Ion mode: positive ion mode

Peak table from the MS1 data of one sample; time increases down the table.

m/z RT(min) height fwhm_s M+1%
522.512 14.68 5.4e1 6 -
574.530 14.68 3.2e1 3 -
654.329 14.68 3.1e1 4 -
660.649 14.68 2.6e1 5 -
569.623 14.68 1.2e1 3 -
592.592 14.69 6.1e1 4 -
440.436 14.69 2.3e1 6 -
586.538 14.69 2.2e1 5 -
137.965 14.69 1.7e1 3 -
183.962 14.69 1.2e1 5 -
101.504 14.69 1.1e1 5 -
534.508 14.70 5.6e1 2 -
595.578 14.70 2.3e1 5 -
731.413 14.70 1.8e1 4 -
649.657 14.70 1.4e1 5 -
513.561 14.70 8.1e0 4 -
633.609 14.71 1.8e1 5 -
640.569 14.71 1.6e1 4 -
223.994 14.71 7.1e1 13 -
594.593 14.71 5.0e1 7 -
619.599 14.71 2.3e1 4 -
413.265 14.71 2.2e1 4 -
101.005 14.71 9.1e0 4 -
496.489 14.72 4.7e1 5 -
621.603 14.72 2.7e1 6 -
284.909 14.73 2.3e1 3 -
117.977 14.73 5.1e0 4 -
606.585 14.74 4.3e1 6 -
426.428 14.74 7.1e0 5 -
582.590 14.75 4.8e1 4 -
145.961 14.75 3.3e1 5 -
610.630 14.75 3.0e1 3 -
154.972 14.75 2.0e1 5 -
143.968 14.76 8.7e1 5 -
497.495 14.76 3.0e1 5 -
483.481 14.76 2.1e1 5 -
493.457 14.76 1.7e1 6 -
485.478 14.76 1.3e1 4 -
295.902 14.76 9.1e0 6 -
304.900 14.76 8.1e0 4 -
506.480 14.77 6.6e1 8 -
536.525 14.77 5.6e1 9 -
554.587 14.77 3.7e1 4 -
731.449 14.77 2.7e1 3 -
158.983 14.77 2.1e1 5 -
114.011 14.77 1.3e1 6 -
632.628 14.78 3.7e1 5 -
544.472 14.78 3.2e1 4 -
521.508 14.78 2.8e1 5 -
517.493 14.78 1.6e1 6 -
143.965 14.79 8.1e1 19 -
532.495 14.79 4.7e1 5 -
602.562 14.79 3.7e1 7 -
144.983 14.79 2.9e1 4 -
611.623 14.79 2.1e1 8 -
243.889 14.80 6.7e1 11 -
636.640 14.80 4.4e1 4 -
629.582 14.80 1.2e1 5 -
138.975 14.81 2.8e1 7 -
647.639 14.81 1.8e1 7 -
552.543 14.82 6.5e1 5 -
113.972 14.82 1.7e1 3 -
587.510 14.82 1.2e1 7 -
337.295 14.82 1.7e1 4 -
457.331 14.82 1.5e1 6 -
285.904 14.82 1.1e1 5 -
588.569 14.83 3.4e1 5 -
466.445 14.83 3.2e1 6 -
576.566 14.84 5.7e1 5 -
568.583 14.84 4.2e1 3 -
525.530 14.84 3.4e1 9 -
311.262 14.84 2.2e1 3 -
663.670 14.85 2.1e1 3 -
443.329 14.85 1.4e1 6 -
496.483 14.86 7.8e1 8 -
494.482 14.86 6.0e1 4 -
572.533 14.86 3.5e1 5 -
716.711 14.86 1.6e1 7 -
101.013 14.86 1.3e1 3 -
282.287 14.87 8.8e1 5 -
606.593 14.87 5.4e1 3 -
553.560 14.87 2.6e1 4 -
101.512 14.87 1.9e1 3 -
560.522 14.87 6.0e1 8 -
245.886 14.87 3.0e1 3 -
479.446 14.87 2.0e1 5 -
158.978 14.87 1.6e1 5 -
560.508 14.88 5.2e1 5 -
100.014 14.88 3.0e1 4 -
619.597 14.88 3.0e1 4 -
557.560 14.88 1.8e1 4 -
505.459 14.88 1.6e1 5 -
101.964 14.88 8.1e0 6 -
480.459 14.89 5.0e1 7 -
145.962 14.89 4.3e1 7 -
142.995 14.89 3.4e1 9 -
591.554 14.89 2.7e1 6 -
700.651 14.89 2.4e1 5 56
113.970 14.89 1.3e1 4 -
156.990 14.89 1.2e1 4 -
492.463 14.90 5.2e1 13 -
110.021 14.90 2.4e1 12 -
691.683 14.90 1.4e1 3 -
592.590 14.91 7.4e1 5 -
576.548 14.91 5.1e1 5 -
582.605 14.91 4.0e1 4 -
655.684 14.91 1.2e1 5 -
522.513 14.92 7.4e1 6 -
510.497 14.92 7.3e1 5 -
688.673 14.92 3.0e1 5 -
675.647 14.92 1.8e1 2 -
634.638 14.92 5.8e1 3 -
547.510 14.92 3.3e1 4 -
561.518 14.92 2.9e1 4 -
673.668 14.92 2.0e1 6 -
285.918 14.92 1.2e1 6 -
223.992 14.93 8.5e1 7 -
554.553 14.93 5.8e1 4 -
563.554 14.93 4.1e1 9 -
584.670 14.93 1.3e1 5 -
566.576 14.94 7.7e1 5 -
631.582 14.94 1.9e1 4 -
178.996 14.94 1.5e1 4 -
143.962 14.95 1.0e2 8 -
243.891 14.95 7.3e1 4 -
498.501 14.95 5.0e1 5 -
518.474 14.95 4.3e1 4 -
101.073 14.96 4.3e1 13 -
484.494 14.96 3.4e1 3 -
154.976 14.96 3.1e1 6 -
647.655 14.96 2.0e1 7 -
494.475 14.97 6.9e1 7 -
630.605 14.97 4.3e1 5 -
636.647 14.98 5.6e1 5 -
575.509 14.98 2.5e1 5 -
339.171 14.98 2.4e1 4 -
602.576 14.98 4.0e1 6 -
586.548 14.98 3.3e1 8 54
606.595 14.99 6.9e1 5 -
506.482 14.99 6.9e1 8 -
666.704 14.99 3.4e1 3 -
513.544 14.99 1.7e1 4 -
103.958 14.99 1.1e1 4 -
566.562 15.00 7.9e1 3 -
546.507 15.00 7.0e1 7 -
658.620 15.00 4.4e1 5 -
675.645 15.00 1.8e1 4 -
554.570 15.01 6.3e1 5 -
621.616 15.01 3.4e1 3 -
623.639 15.01 3.0e1 8 -
101.009 15.01 2.9e1 8 -
508.494 15.02 9.7e1 8 -
646.630 15.02 5.5e1 8 -
537.520 15.02 4.4e1 8 -
662.663 15.02 3.6e1 3 -
183.964 15.02 2.3e1 4 -
571.566 15.02 1.4e1 4 -
582.597 15.03 5.3e1 5 -
544.492 15.03 5.1e1 8 -
470.475 15.03 3.9e1 15 -
478.442 15.03 3.8e1 4 -
664.679 15.03 3.8e1 7 -
466.441 15.03 3.2e1 5 -
680.697 15.03 2.7e1 3 -
651.658 15.03 2.5e1 4 -
457.378 15.03 2.5e1 4 -
241.892 15.03 2.0e1 3 -
471.486 15.03 1.6e1 6 -
607.608 15.03 4.4e1 5 -
505.462 15.03 2.4e1 3 -
496.486 15.04 7.8e1 6 -
574.533 15.04 7.4e1 4 -
588.552 15.04 6.4e1 3 -
114.021 15.04 2.7e1 6 -
141.001 15.05 9.8e1 9 -
634.623 15.05 6.1e1 6 -
615.552 15.05 1.8e1 4 -
668.590 15.05 1.5e1 5 -
711.681 15.05 1.3e1 3 -
536.524 15.06 1.1e2 8 -
578.568 15.06 8.0e1 23 -
592.584 15.06 7.3e1 11 -
512.528 15.06 6.5e1 7 -
138.981 15.06 3.7e1 4 -
594.602 15.07 9.0e1 6 -
115.970 15.07 6.6e1 8 -
649.650 15.07 3.7e1 10 -
516.426 15.07 2.5e1 3 -
124.966 15.07 1.7e1 4 -
728.699 15.07 1.7e1 5 -
521.499 15.08 3.3e1 3 -
500.529 15.08 2.9e1 3 -
486.500 15.08 2.8e1 8 -
573.511 15.08 2.5e1 5 -
714.665 15.08 2.5e1 3 -
524.519 15.09 1.0e2 10 -
548.516 15.09 1.0e2 6 -
113.969 15.09 2.6e1 9 -
505.478 15.09 2.2e1 4 -
928.250 15.09 1.3e1 4 -
636.656 15.09 6.5e1 5 62
610.632 15.09 6.0e1 5 -
523.521 15.09 5.2e1 4 -
125.980 15.09 2.0e1 3 -
534.509 15.10 9.4e1 10 56
146.984 15.10 3.7e1 18 -
100.961 15.10 2.5e1 11 -
498.509 15.11 6.6e1 7 -
243.893 15.11 6.5e1 6 -
518.487 15.11 5.1e1 4 -
101.012 15.11 3.8e1 13 -
481.475 15.11 2.0e1 4 -
140.996 15.12 1.1e2 14 -
660.647 15.12 4.7e1 6 -
614.571 15.12 4.6e1 3 -
509.495 15.12 3.8e1 4 -
114.017 15.12 2.6e1 11 -
538.544 15.13 1.1e2 4 -
100.012 15.13 7.1e1 28 -
632.617 15.13 6.5e1 10 -
492.452 15.13 4.0e1 4 -
665.663 15.13 2.6e1 6 -
103.960 15.13 1.7e1 5 -
286.899 15.13 1.7e1 3 -
101.966 15.13 1.5e1 6 -
223.996 15.14 1.1e2 24 -
618.600 15.14 7.4e1 7 -
506.478 15.14 6.5e1 3 -
602.564 15.14 6.4e1 4 -
610.640 15.14 6.4e1 3 -
514.520 15.14 2.1e1 4 -
734.719 15.14 1.5e1 4 -
648.645 15.14 7.4e1 3 -
512.518 15.14 7.1e1 7 -
165.999 15.14 6.8e1 3 -
480.460 15.14 5.4e1 11 -
649.625 15.14 2.6e1 3 -
694.718 15.14 1.7e1 5 -
525.521 15.15 5.2e1 4 -
560.521 15.16 8.5e1 7 -
587.552 15.16 3.5e1 6 -
569.590 15.16 3.2e1 3 -
675.651 15.16 3.0e1 4 -
559.393 15.16 2.5e1 5 -
621.616 15.17 4.5e1 3 -
507.476 15.17 3.2e1 7 -
178.996 15.17 2.2e1 9 -
531.442 15.17 2.1e1 7 -
113.520 15.17 1.8e1 12 -
580.583 15.18 7.9e1 5 -
616.585 15.18 6.8e1 11 -
138.981 15.18 4.4e1 5 -
245.886 15.18 4.1e1 7 -
642.589 15.18 3.7e1 3 -
573.531 15.18 3.5e1 6 -
125.982 15.18 1.5e1 4 -
606.602 15.19 1.0e2 10 -
508.488 15.19 9.1e1 6 -
145.964 15.19 5.7e1 12 -
466.403 15.19 4.3e1 3 -
137.960 15.19 2.5e1 5 -
136.022 15.19 1.3e1 5 -
604.593 15.20 8.8e1 5 -
548.524 15.20 1.0e2 20 -
588.562 15.20 7.8e1 10 -
243.892 15.20 7.2e1 11 -
586.545 15.20 5.6e1 7 -
601.557 15.20 2.8e1 5 -
156.992 15.20 2.1e1 5 -
735.729 15.20 1.4e1 4 -
141.000 15.21 1.1e2 7 -
566.569 15.21 1.0e2 9 -
546.506 15.21 8.0e1 10 -
644.612 15.21 6.0e1 8 -
650.644 15.21 5.7e1 5 -
518.483 15.21 5.5e1 2 -
664.673 15.21 5.2e1 6 -
112.520 15.22 1.1e2 43 -
636.646 15.22 7.7e1 5 -
369.304 15.22 6.9e1 5 -
646.634 15.22 6.6e1 3 -
142.994 15.22 5.2e1 8 -
541.549 15.22 5.0e1 5 -
555.558 15.22 3.8e1 10 -
661.648 15.22 3.1e1 7 -
719.726 15.22 1.3e1 9 -
578.574 15.23 1.1e2 8 -
554.565 15.23 9.1e1 5 -
610.626 15.23 6.8e1 6 -
648.654 15.23 6.1e1 3 -
101.509 15.23 4.4e1 19 -
464.430 15.23 2.1e1 5 -
113.018 15.24 1.1e2 29 -
566.556 15.24 1.1e2 3 -
638.659 15.24 5.9e1 6 -
110.019 15.24 4.2e1 8 -
672.655 15.24 4.1e1 5 -
684.654 15.24 3.4e1 5 -
112.109 15.24 1.2e1 5 -
618.612 15.25 8.1e1 9 -
496.494 15.25 8.5e1 12 -
115.968 15.25 6.8e1 22 -
630.611 15.25 6.7e1 8 -
651.662 15.25 4.0e1 3 -
634.629 15.26 9.2e1 4 -
551.543 15.26 7.1e1 4 -
142.991 15.26 5.0e1 5 -
117.966 15.26 3.2e1 4 -
540.552 15.27 9.1e1 4 -
582.596 15.27 7.6e1 8 -
660.642 15.27 6.0e1 4 -
471.341 15.27 5.7e1 7 -
659.629 15.27 2.9e1 3 -
515.357 15.27 2.8e1 4 -
689.672 15.27 2.3e1 4 -
510.506 15.28 1.0e2 21 -
113.015 15.28 1.0e2 4 -
494.472 15.28 7.7e1 9 -
484.484 15.28 6.0e1 13 -
468.462 15.28 4.5e1 5 -
101.507 15.28 4.4e1 5 -
146.988 15.28 3.2e1 3 -
617.593 15.28 3.2e1 3 -
486.511 15.28 2.8e1 5 -
125.971 15.28 1.3e1 6 -
632.615 15.29 7.6e1 9 -
137.968 15.29 3.3e1 4 -
284.919 15.29 2.6e1 4 -
573.515 15.30 3.5e1 3 -
100.958 15.30 2.3e1 3 -
534.510 15.31 1.1e2 13 -
186.985 15.31 7.3e1 5 -
607.585 15.31 3.6e1 3 -
520.493 15.31 9.3e1 23 -
620.620 15.31 9.3e1 10 -
138.982 15.31 4.9e1 4 -
700.684 15.31 4.2e1 2 -
101.011 15.31 3.9e1 15 -
156.994 15.31 2.5e1 13 -
346.244 15.31 1.6e1 4 -
622.622 15.32 9.2e1 7 -
678.678 15.32 4.3e1 3 65
313.912 15.32 3.1e1 5 -
677.673 15.32 2.9e1 5 -
452.415 15.32 2.1e1 3 -
725.681 15.32 1.7e1 5 -
101.960 15.32 1.6e1 6 -
560.518 15.33 1.1e2 9 -
140.995 15.33 1.0e2 6 -
539.539 15.33 6.4e1 7 -
541.538 15.33 3.5e1 7 -
715.178 15.33 1.2e1 4 -
526.533 15.34 9.2e1 13 48
648.649 15.34 7.9e1 5 -
610.637 15.34 6.2e1 6 -
591.571 15.34 5.8e1 5 -
728.735 15.34 1.8e1 5 -
662.661 15.35 7.2e1 7 -
563.539 15.35 6.2e1 5 -
660.648 15.35 6.1e1 3 -
569.582 15.35 4.3e1 6 -
167.992 15.35 2.1e1 4 -
105.958 15.35 1.8e1 5 -
626.624 15.36 3.8e1 4 -
684.642 15.36 3.5e1 3 -
533.511 15.36 3.3e1 5 -
103.958 15.36 2.6e1 7 -
464.427 15.36 2.0e1 4 -
113.018 15.36 9.9e1 19 -
142.993 15.36 4.6e1 5 -
663.648 15.36 4.2e1 7 -
101.509 15.36 3.9e1 23 -
617.579 15.36 3.9e1 5 -
100.968 15.36 1.6e1 5 -
103.952 15.36 1.2e1 5 -
588.550 15.37 9.3e1 5 -
594.598 15.38 1.0e2 12 -
546.512 15.38 8.8e1 6 -
506.480 15.38 6.9e1 7 -
663.665 15.38 4.7e1 7 -
113.961 15.38 1.4e1 6 -
526.540 15.39 1.1e2 17 -
568.581 15.39 9.3e1 8 -
508.488 15.39 8.7e1 4 52
551.539 15.39 7.4e1 7 -
532.495 15.39 7.2e1 12 -
110.019 15.39 3.0e1 8 -
622.639 15.40 9.9e1 9 -
484.493 15.40 6.0e1 7 -
623.634 15.40 5.1e1 5 -
587.524 15.40 3.9e1 6 -
604.583 15.41 1.1e2 9 -
619.599 15.41 5.7e1 5 -
450.408 15.41 2.0e1 5 -
633.624 15.42 5.6e1 4 -
637.647 15.42 4.8e1 10 -
466.439 15.42 3.5e1 6 -
748.762 15.42 1.6e1 5 -
182.970 15.42 1.2e2 6 -
596.611 15.42 9.4e1 6 -
